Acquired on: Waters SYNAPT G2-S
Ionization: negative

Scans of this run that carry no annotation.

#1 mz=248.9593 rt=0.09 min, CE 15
moz: [135.915, 136.922, 138.905, 140.917, 147.892, 156.908]
h: [43, 20, 17, 16, 100, 17]

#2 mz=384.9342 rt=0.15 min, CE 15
moz: [99.925, 112.984, 113.139, 136.922, 136.926, 145.058, 181.872, 188.838, 188.929, 207.855, 222.982, 225.868, 226.866, 226.878, 227.864, 227.886, 243.877, 268.884, 269.062, 272.880, 273.893, 303.846]
h: [21, 12, 19, 19, 16, 43, 18, 22, 16, 16, 13, 62, 36, 13, 19, 17, 100, 18, 28, 21, 20, 31]

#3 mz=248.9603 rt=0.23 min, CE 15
moz: [99.925, 121.017, 166.865, 172.086]
h: [38, 57, 62, 100]

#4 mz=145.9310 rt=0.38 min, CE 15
moz: [50.952, 66.509, 85.520, 86.584, 109.353, 129.750]
h: [100, 37, 35, 51, 44, 51]

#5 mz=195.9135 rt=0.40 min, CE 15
moz: [114.949, 149.912, 167.921]
h: [100, 68, 77]

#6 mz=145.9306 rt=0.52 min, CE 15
moz: [68.477, 69.422, 78.072, 114.545, 130.204, 138.226, 140.620]
h: [56, 59, 100, 97, 65, 72, 53]

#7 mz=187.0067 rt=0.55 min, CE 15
moz: [107.050]
h: [100]

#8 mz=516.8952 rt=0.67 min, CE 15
moz: [78.959, 236.855, 260.874, 260.883, 262.871, 300.838, 318.839, 318.852, 362.819, 378.803, 380.825, 384.810, 396.790, 402.813, 416.764, 418.773, 418.786, 452.738, 462.760, 480.752, 482.735, 498.738]
h: [16, 8, 100, 67, 15, 9, 22, 8, 40, 48, 16, 19, 14, 44, 15, 13, 11, 15, 9, 17, 9, 11]

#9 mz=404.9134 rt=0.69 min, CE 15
moz: [92.927, 94.924, 96.968, 138.953, 165.040, 176.896, 176.901, 176.910, 214.869, 231.009, 234.870, 236.852, 236.866, 275.033, 278.858, 280.851, 280.887, 292.826, 296.817, 336.811, 368.665, 369.759]
h: [100, 36, 33, 23, 32, 30, 40, 68, 26, 21, 84, 32, 78, 32, 28, 34, 22, 44, 23, 23, 32, 28]

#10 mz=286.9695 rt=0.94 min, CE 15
moz: [69.010, 96.021, 96.961, 97.008, 111.010, 123.032, 124.015, 125.018, 155.951, 157.075, 167.021, 167.883, 168.022, 188.001, 227.016, 239.880, 244.214, 253.085]
h: [2, 3, 8, 3, 5, 4, 25, 2, 4, 2, 100, 5, 4, 3, 3, 5, 2, 6]

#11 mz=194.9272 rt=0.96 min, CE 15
moz: [82.029, 96.958, 96.963, 112.014, 115.004, 160.845, 162.840, 180.029]
h: [41, 100, 33, 21, 39, 21, 99, 26]

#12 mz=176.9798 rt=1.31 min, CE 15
moz: [132.991]
h: [100]

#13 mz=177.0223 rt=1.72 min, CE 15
moz: [69.011, 76.110, 88.882, 96.023, 99.998, 102.869, 104.853, 122.023, 122.026, 123.007, 124.015, 138.028, 138.033, 143.871, 174.933]
h: [51, 23, 33, 17, 23, 22, 19, 53, 16, 19, 31, 94, 100, 45, 22]

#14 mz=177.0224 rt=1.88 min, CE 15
moz: [75.007, 107.039, 122.035, 132.038, 135.046, 150.054, 164.030]
h: [51, 24, 100, 35, 80, 21, 25]

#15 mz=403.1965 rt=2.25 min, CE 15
moz: [85.031, 93.038, 121.102, 130.094, 141.111, 161.020, 171.105, 172.986, 172.992, 172.997, 174.995, 176.036, 183.099, 187.042, 227.128, 227.135, 229.144, 250.022, 287.963, 385.188, 387.209, 403.195]
h: [22, 24, 15, 14, 12, 18, 12, 13, 30, 18, 16, 13, 22, 13, 16, 45, 100, 18, 31, 16, 15, 64]

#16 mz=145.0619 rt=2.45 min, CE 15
moz: [92.961, 97.939, 118.030]
h: [68, 71, 100]

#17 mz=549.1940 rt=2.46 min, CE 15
moz: [88.039, 124.076, 125.039, 145.060, 172.041, 172.107, 178.051, 207.064, 208.073, 222.125, 226.154, 241.068, 241.074, 241.117, 243.066, 263.099, 287.024, 347.123, 349.134, 365.025, 374.120, 457.062]
h: [18, 21, 20, 48, 17, 16, 33, 100, 26, 31, 19, 26, 21, 23, 27, 21, 18, 73, 25, 23, 17, 32]

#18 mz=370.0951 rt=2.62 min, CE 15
moz: [84.045, 112.076, 121.030, 122.036, 140.071, 150.093, 153.093, 161.060, 168.103, 169.108, 189.057, 193.049, 201.997, 218.080, 288.121, 289.129, 290.103, 290.139, 291.143, 292.147, 296.832, 370.095]
h: [13, 2, 18, 3, 5, 3, 3, 5, 41, 2, 2, 3, 3, 2, 2, 5, 2, 79, 13, 2, 2, 100]

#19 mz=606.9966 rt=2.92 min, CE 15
moz: [79.957, 107.050, 187.007, 188.010, 189.004, 397.002, 398.008, 398.998]
h: [4, 15, 100, 8, 3, 27, 6, 3]

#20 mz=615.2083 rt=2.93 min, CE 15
moz: [107.051, 108.055, 166.053, 187.007, 188.009, 188.017, 189.003, 236.008, 349.906, 377.081, 384.024, 397.004, 457.041, 459.037, 539.000]
h: [15, 2, 2, 100, 9, 3, 8, 2, 2, 13, 4, 3, 6, 2, 5]

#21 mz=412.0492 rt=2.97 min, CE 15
moz: [79.958, 80.966, 107.051, 108.056, 150.053, 187.006, 188.008, 188.014, 189.008, 232.086]
h: [3, 6, 24, 4, 3, 100, 8, 3, 3, 2]

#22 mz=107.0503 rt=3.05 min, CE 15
moz: [85.969]
h: [100]

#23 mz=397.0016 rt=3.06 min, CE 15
moz: [107.053, 117.929, 134.070, 135.047, 137.061, 145.062, 153.092, 159.046, 176.076, 187.008, 189.126, 193.036, 219.063, 221.081, 223.097, 237.998, 253.143, 273.196, 295.120, 300.077, 318.108, 333.137]
h: [59, 20, 24, 20, 28, 27, 26, 29, 28, 54, 27, 29, 77, 100, 22, 22, 27, 21, 28, 22, 25, 23]

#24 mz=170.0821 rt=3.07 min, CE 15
moz: [95.050]
h: [100]

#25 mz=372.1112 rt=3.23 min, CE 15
moz: [85.030, 99.009, 122.037, 135.045, 136.049, 155.107, 191.071, 199.096, 222.113, 239.089, 274.142, 290.138, 292.155, 293.158, 294.163, 372.111]
h: [4, 3, 3, 25, 5, 4, 11, 4, 4, 4, 4, 3, 100, 18, 3, 45]

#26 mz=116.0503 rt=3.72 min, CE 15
moz: [74.873]
h: [100]

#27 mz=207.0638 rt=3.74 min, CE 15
moz: [88.013, 101.938, 122.059, 126.996, 141.064, 158.094, 161.056, 161.063, 207.065]
h: [20, 20, 18, 24, 25, 21, 100, 52, 63]

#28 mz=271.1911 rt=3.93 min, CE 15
moz: [121.028, 124.001, 128.963, 135.042, 138.069, 149.063, 150.070, 177.044, 178.066, 187.037, 187.074, 191.073, 193.088, 193.094, 203.056, 206.051, 208.868, 211.131, 271.193]
h: [71, 73, 29, 41, 33, 27, 35, 59, 45, 31, 76, 100, 48, 46, 75, 49, 27, 35, 88]

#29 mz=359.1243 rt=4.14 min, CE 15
moz: [71.014, 101.024, 103.005, 137.097, 137.103, 138.095, 138.101, 151.076, 176.070, 183.104, 184.105, 185.101, 185.118, 191.048, 201.994, 205.071, 214.073, 235.084, 237.111, 248.907, 305.175, 324.791]
h: [5, 4, 6, 23, 5, 5, 5, 5, 6, 100, 23, 5, 16, 10, 5, 6, 4, 6, 5, 5, 6, 7]

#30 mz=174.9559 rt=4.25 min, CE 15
moz: [51.642, 79.687, 94.199, 123.511]
h: [77, 52, 100, 31]

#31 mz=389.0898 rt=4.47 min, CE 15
moz: [151.114, 165.022, 165.057, 166.029, 167.034, 176.106, 180.043, 181.052, 182.057, 187.010, 195.067, 196.036, 207.239, 233.117, 235.091, 235.098, 236.101, 250.122, 251.123, 265.145, 269.149, 389.088]
h: [24, 32, 32, 18, 57, 14, 97, 24, 17, 21, 100, 18, 13, 14, 32, 51, 16, 50, 17, 23, 14, 94]

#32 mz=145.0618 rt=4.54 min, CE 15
moz: [52.568, 125.971]
h: [62, 100]

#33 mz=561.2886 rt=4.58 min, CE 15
moz: [109.040, 127.052, 128.057, 140.108, 145.062, 207.151, 208.153, 225.165, 251.140, 252.146, 269.150, 270.154, 271.156, 345.159, 561.291]
h: [4, 19, 3, 6, 29, 18, 4, 2, 8, 2, 100, 11, 2, 2, 16]

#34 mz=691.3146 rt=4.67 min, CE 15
moz: [249.107, 306.021, 313.055, 345.158, 360.159, 402.457, 403.145, 428.178, 440.089, 447.957, 478.810, 487.175, 514.285, 515.279, 516.277, 533.091, 590.585, 596.186, 622.274, 625.325, 647.178, 691.312]
h: [21, 32, 21, 67, 33, 20, 20, 31, 39, 45, 26, 20, 100, 34, 32, 33, 37, 27, 25, 34, 39, 66]

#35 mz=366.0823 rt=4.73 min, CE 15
moz: [85.029, 100.076, 106.065, 116.929, 129.018, 139.020, 159.123, 161.062, 218.132, 228.042, 228.065, 228.088, 249.017, 251.070, 252.964, 258.135, 280.087, 286.838, 297.172, 299.187, 305.037, 343.953]
h: [79, 44, 41, 37, 72, 72, 100, 56, 58, 44, 49, 91, 79, 63, 40, 49, 86, 47, 81, 79, 42, 47]

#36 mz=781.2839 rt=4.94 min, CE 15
moz: [113.025, 162.872, 274.885, 304.913, 305.119, 334.123, 345.157, 346.156, 372.114, 411.066, 412.075, 463.160, 561.760, 624.964, 650.066, 655.180, 671.836, 690.939, 713.299, 714.297, 715.298, 736.693]
h: [29, 18, 22, 22, 22, 19, 52, 35, 20, 44, 22, 20, 17, 18, 30, 17, 24, 47, 100, 34, 23, 25]

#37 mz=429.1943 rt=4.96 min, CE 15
moz: [96.961, 113.027, 122.963, 142.966, 163.114, 176.047, 179.068, 183.794, 203.145, 205.040, 239.108, 257.176, 313.064, 327.112, 340.205, 345.151, 347.775, 351.087, 361.089, 363.148, 375.686, 429.192]
h: [19, 13, 7, 11, 9, 15, 8, 19, 22, 8, 12, 19, 9, 8, 11, 15, 15, 10, 13, 12, 12, 100]

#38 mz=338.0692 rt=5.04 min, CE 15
moz: [145.030, 146.038, 159.046, 160.051, 161.061, 163.078, 187.041, 216.102, 258.113, 259.112, 259.118, 260.116, 338.072]
h: [4, 7, 12, 2, 2, 2, 7, 5, 100, 3, 11, 4, 6]

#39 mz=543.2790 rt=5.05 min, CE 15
moz: [86.034, 111.010, 124.042, 154.964, 157.016, 175.023, 205.048, 254.920, 271.170, 289.709, 339.202, 349.155, 373.199, 407.047, 427.902, 452.274, 455.052, 463.704, 477.212, 478.212, 514.684, 543.279]
h: [2, 2, 2, 2, 2, 2, 2, 3, 3, 2, 2, 2, 1, 3, 2, 2, 2, 2, 11, 4, 2, 100]

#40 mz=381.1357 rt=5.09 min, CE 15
moz: [96.959, 107.019, 112.987, 123.118, 131.089, 161.062, 180.848, 193.033, 205.088, 212.069, 222.112, 228.888, 230.827, 244.139, 248.916, 253.832, 260.093, 266.827, 269.074, 283.097, 290.993, 381.138]
h: [13, 9, 5, 5, 6, 6, 4, 12, 6, 8, 5, 5, 7, 5, 6, 6, 5, 6, 4, 7, 4, 100]

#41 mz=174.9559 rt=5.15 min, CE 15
moz: [118.967, 129.000, 130.968]
h: [96, 59, 100]

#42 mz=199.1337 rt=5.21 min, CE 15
moz: [83.050, 93.037, 121.028, 137.095, 145.029, 156.952, 161.060]
h: [45, 37, 35, 100, 49, 41, 61]

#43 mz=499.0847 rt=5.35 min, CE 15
moz: [103.039, 116.928, 135.045, 151.005, 152.012, 164.012, 215.043, 225.059, 242.053, 247.990, 283.060, 301.069, 302.080, 302.239, 323.051, 324.061, 325.051, 358.137, 430.208, 481.201, 499.079, 499.091]
h: [16, 15, 13, 33, 13, 13, 21, 12, 13, 15, 12, 49, 19, 12, 100, 13, 12, 12, 16, 16, 80, 17]

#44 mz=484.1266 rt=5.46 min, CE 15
moz: [112.984, 159.045, 187.037, 210.016, 210.994, 272.129, 273.131, 381.919, 484.125]
h: [2, 6, 4, 2, 4, 100, 28, 2, 23]

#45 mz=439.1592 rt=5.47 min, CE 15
moz: [96.960, 121.080, 144.057, 145.931, 167.791, 174.953, 175.022, 176.931, 179.074, 187.079, 206.901, 213.045, 219.141, 226.916, 243.883, 263.036, 264.161, 265.143, 265.160, 267.154, 285.112, 439.157]
h: [34, 30, 40, 39, 28, 33, 39, 28, 86, 40, 54, 35, 35, 89, 40, 26, 100, 42, 42, 44, 26, 71]

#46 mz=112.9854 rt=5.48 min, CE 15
moz: [97.932, 99.925]
h: [56, 100]

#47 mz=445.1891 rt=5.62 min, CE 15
moz: [96.960, 124.006, 189.091, 194.953, 195.902, 227.880, 262.119, 267.065, 269.175, 289.073, 330.847, 332.858, 342.838, 348.372, 365.197, 385.168, 387.987, 415.173, 415.186, 416.185, 427.176, 445.189]
h: [12, 2, 3, 2, 2, 2, 1, 1, 2, 1, 2, 2, 2, 1, 1, 10, 2, 7, 2, 4, 4, 100]

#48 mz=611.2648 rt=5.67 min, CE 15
moz: [72.994, 85.028, 461.141, 466.149, 505.240, 517.244, 535.248, 536.253, 540.180, 543.278, 544.281, 545.284, 565.261, 566.265, 567.267, 611.271]
h: [2, 3, 13, 2, 3, 2, 16, 6, 2, 60, 15, 4, 100, 44, 6, 8]

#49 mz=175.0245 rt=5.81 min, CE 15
moz: [55.017, 123.996, 130.962, 133.030]
h: [67, 56, 81, 100]

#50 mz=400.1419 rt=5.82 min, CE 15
moz: [103.005, 111.045, 122.036, 123.045, 181.127, 191.104, 219.102, 220.104, 224.885, 248.132, 308.996, 320.187, 321.189, 400.141]
h: [3, 3, 3, 2, 3, 3, 100, 18, 3, 3, 2, 26, 8, 60]

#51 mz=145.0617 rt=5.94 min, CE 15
moz: [103.154, 117.927]
h: [100, 68]

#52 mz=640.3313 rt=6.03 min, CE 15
moz: [99.925, 116.930, 195.949, 198.011, 198.933, 455.146, 455.694, 461.157, 506.346, 515.137, 541.260, 542.263, 550.181, 561.175, 562.184, 564.159, 577.176, 578.342, 594.137, 594.177, 595.181, 595.209]
h: [40, 71, 30, 25, 34, 26, 27, 32, 38, 27, 87, 72, 32, 23, 25, 22, 39, 24, 38, 100, 77, 25]

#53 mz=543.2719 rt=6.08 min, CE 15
moz: [113.025, 125.063, 174.957, 289.999, 330.220, 336.225, 423.230, 424.238, 440.068, 494.244, 501.695, 512.254, 513.256, 524.254, 525.255, 543.272]
h: [4, 3, 1, 1, 1, 3, 1, 2, 2, 2, 2, 5, 2, 5, 1, 100]

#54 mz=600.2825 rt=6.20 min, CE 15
moz: [96.960, 98.956, 534.202, 600.282]
h: [7, 1, 1, 100]

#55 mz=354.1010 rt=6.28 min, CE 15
moz: [79.958, 80.967, 117.069, 124.006, 149.061, 150.069, 152.108, 163.077, 164.084, 174.093, 175.095, 218.082, 233.154, 234.159, 243.031, 254.094, 257.197, 269.139, 274.144, 275.152, 281.323, 354.100]
h: [19, 5, 9, 5, 9, 7, 17, 46, 9, 12, 5, 37, 100, 12, 24, 5, 5, 6, 38, 5, 4, 35]

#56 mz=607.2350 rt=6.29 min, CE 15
moz: [154.998, 189.083, 223.032, 336.257, 363.089, 400.341, 489.785, 517.099, 518.106, 530.761, 531.214, 535.328, 541.262, 542.273, 545.242, 562.091, 563.190, 563.241, 563.253, 564.245, 565.248, 607.237]
h: [13, 9, 12, 11, 10, 10, 9, 11, 31, 9, 51, 17, 100, 32, 26, 14, 10, 65, 18, 45, 11, 12]

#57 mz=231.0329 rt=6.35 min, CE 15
moz: [116.015, 121.102, 134.010, 143.109, 150.056, 151.075, 165.091, 165.982, 176.048]
h: [10, 10, 8, 6, 6, 100, 6, 12, 7]

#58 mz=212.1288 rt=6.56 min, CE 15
moz: [125.100, 152.176, 169.159]
h: [21, 100, 25]

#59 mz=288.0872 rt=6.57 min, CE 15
moz: [120.081, 130.068, 134.061, 139.112, 149.024, 155.955, 157.105, 161.103, 169.065, 171.045, 178.140, 180.140, 199.036, 202.864, 214.075, 216.077, 218.022, 221.116, 230.119, 241.143, 245.897, 269.218]
h: [38, 43, 30, 48, 25, 25, 87, 62, 25, 40, 27, 100, 33, 30, 32, 47, 45, 27, 32, 67, 27, 97]

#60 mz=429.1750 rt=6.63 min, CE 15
moz: [85.029, 95.015, 99.008, 113.023, 175.024, 191.143, 193.036, 207.176, 235.169, 253.142, 253.180, 254.148, 254.182, 255.191]
h: [7, 4, 2, 14, 2, 5, 2, 3, 5, 16, 100, 2, 17, 3]

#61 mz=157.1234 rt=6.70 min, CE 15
moz: [141.034]
h: [100]

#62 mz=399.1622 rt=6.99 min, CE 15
moz: [71.014, 109.065, 113.024, 130.922, 157.122, 171.101, 185.134, 191.971, 193.966, 205.158, 207.132, 227.163, 234.162, 239.164, 270.199, 273.149, 273.154, 283.119, 306.147, 357.199, 382.257, 383.206]
h: [26, 13, 27, 13, 14, 15, 23, 24, 21, 15, 17, 19, 19, 100, 13, 30, 33, 19, 39, 16, 14, 13]

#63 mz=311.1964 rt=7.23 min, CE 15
moz: [109.039, 119.052, 127.050, 127.055, 128.036, 141.163, 145.062, 146.962, 147.043, 159.890, 166.040, 185.015, 194.167, 235.173, 235.204, 243.149, 251.157, 251.167, 253.181, 263.061, 275.320, 283.025]
h: [22, 8, 45, 46, 37, 8, 100, 10, 16, 11, 18, 8, 12, 23, 24, 14, 11, 13, 12, 8, 13, 25]
